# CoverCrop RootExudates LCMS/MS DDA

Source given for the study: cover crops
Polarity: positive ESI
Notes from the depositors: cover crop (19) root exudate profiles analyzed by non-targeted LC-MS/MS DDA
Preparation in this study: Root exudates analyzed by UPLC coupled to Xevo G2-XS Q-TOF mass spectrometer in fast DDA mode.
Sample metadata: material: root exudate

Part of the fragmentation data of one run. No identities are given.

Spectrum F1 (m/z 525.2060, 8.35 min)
140.0653 48
148.0028 50
161.1093 45
163.0808 48
224.0991 59
265.1357 43
268.1270 57
292.1924 41
301.0771 77
320.2278 45
326.1414 57
349.1770 84
349.2606 52
353.0939 100
387.0577 48
393.1015 68
396.1340 45
398.8054 48
413.1846 57
422.8902 43
433.2556 48
450.1953 98
452.2143 45
463.1158 84
465.2950 95
468.1747 61
469.1358 61
485.2166 55

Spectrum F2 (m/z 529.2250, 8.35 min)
100.1132 57
139.0084 64
147.1225 43
160.0312 45
172.1143 48
229.1049 45
232.8917 67
245.1347 50
267.0770 43
290.1732 45
303.0848 43
331.0972 57
343.1847 55
356.0681 48
379.7865 62
384.1832 57
394.3235 64
416.3730 55
431.2443 100
484.4543 62
485.2354 43
500.2078 57
501.1972 50
511.9965 81

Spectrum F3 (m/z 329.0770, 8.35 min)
95.0837 24
117.0710 22
120.0499 55
121.1081 28
134.0599 21
139.0888 59
157.0259 32
161.0700 23
169.0198 39
171.0236 20
191.1749 20
205.9879 36
218.1982 31
229.0981 20
237.1551 27
245.2062 21
249.1917 28
253.0794 33
258.0913 22
262.0531 19
285.2350 20
286.2130 20
288.0992 20
288.1789 25
288.1964 20
289.1583 100
289.1977 41
306.3472 20

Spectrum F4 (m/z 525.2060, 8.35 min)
122.9854 20
175.0833 66
210.1802 31
222.9870 44
223.0917 20
225.0886 20
265.1745 23
288.1491 29
301.1568 33
312.8170 23
327.2533 27
343.0836 24
354.2175 23
395.0886 30
399.3790 28
419.2022 23
421.1791 21
442.9553 22
449.0942 24
452.2108 22
461.3172 100
465.2076 22
473.7388 42
479.2988 24
482.5293 24
485.3221 37
493.2173 23
508.3452 20

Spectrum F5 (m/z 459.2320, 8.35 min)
117.0579 25
119.0847 12
145.0658 14
164.0699 14
178.9724 15
204.1806 14
210.0903 14
211.1028 13
224.1349 12
226.1512 21
228.0724 23
251.1198 14
258.1636 15
259.0554 12
279.1729 16
288.1935 14
321.2196 12
328.1114 25
337.1057 14
338.1233 12
341.1963 14
344.1491 16
355.1166 15
397.1598 14
399.1617 16
418.2615 14
427.7190 23
459.2372 100

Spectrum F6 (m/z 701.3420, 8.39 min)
82.9537 62
183.1832 28
209.1651 30
210.1488 43
253.0638 29
275.1688 39
397.1795 26
411.1618 29
485.2515 43
521.2748 32
521.2991 68
560.2493 38
569.7943 30
581.3210 28
593.3030 36
601.3131 43
623.8951 29
661.2292 26
674.0085 100
688.5119 26

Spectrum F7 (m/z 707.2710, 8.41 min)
273.2600 8
324.3727 6
381.0935 6
401.9660 5
425.0018 4
429.1870 100
430.1953 4
435.7392 4
452.2507 9
455.2302 5
473.0601 5
512.7888 10
521.3647 4
595.4409 13
604.9559 4
625.9404 5
631.8309 4
654.9265 5
664.3762 4
666.2057 4
679.2529 20
685.4501 5
707.2770 4

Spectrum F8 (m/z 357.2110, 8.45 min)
123.0802 5
128.1080 6
142.0888 67
146.1338 7
159.0712 5
172.1033 7
190.0776 7
195.0822 6
203.1534 5
211.1437 13
223.0739 5
223.0992 5
228.9645 9
238.2186 8
239.1399 19
242.1434 6
242.1816 6
250.7631 11
255.1685 100
255.1878 16
256.1748 28
256.1940 9
277.1742 6
279.1139 7
325.2061 51
325.2204 93
339.2792 6
357.2156 32

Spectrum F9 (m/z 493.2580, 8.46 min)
120.0802 53
120.0891 25
171.1481 6
171.1614 5
184.0763 5
199.1416 21
199.1543 9
215.1428 6
219.1507 100
247.1449 69
248.1557 13
267.1518 68
267.1649 12
268.1564 32
273.2015 4
281.0633 6
292.1663 6
295.1399 33
295.1583 31
296.1601 9
301.1845 7
301.6849 6
321.2062 12
346.2240 18
347.2161 5
349.2045 14
394.2036 5
395.2331 13

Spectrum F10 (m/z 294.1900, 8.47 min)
67.0528 34
95.0326 34
97.1003 49
105.0675 51
107.0914 34
109.0686 32
109.1022 55
111.0840 100
123.0829 32
132.0773 74
137.0633 31
139.0856 51
167.1684 32
171.1285 48
195.1054 31
207.0770 40
209.0686 53
222.1155 43
233.0948 35
234.1339 49
238.1609 47
243.2191 36
248.1884 35
250.1520 35
266.1848 34
277.0841 73
278.1008 55
279.2007 34

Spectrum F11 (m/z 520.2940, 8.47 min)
108.0531 34
127.0393 50
130.0381 32
169.1212 36
206.8938 36
207.1333 32
227.0728 38
245.1147 39
275.1005 46
309.1480 43
310.0614 43
316.1884 36
317.1342 34
327.1971 46
335.2004 46
337.1632 36
351.7065 75
378.9784 36
389.1962 100
398.8789 38
413.1987 36
420.1716 36
420.2514 45
430.3017 55
474.2534 41
475.2050 36
486.5946 64
505.9817 54

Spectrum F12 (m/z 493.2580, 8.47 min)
72.0834 9
120.0765 26
120.0819 63
171.1434 17
171.1546 21
172.1592 6
174.1295 7
199.1411 25
199.1496 28
219.1416 45
219.1542 58
219.1625 24
246.1021 6
247.1460 100
247.1574 32
267.1508 47
274.2069 8
293.8864 7
295.1434 42
296.1549 12
329.2046 7
346.2141 6
347.2182 11
352.1801 6
394.2151 8
447.1542 7
453.0260 7
493.2617 12
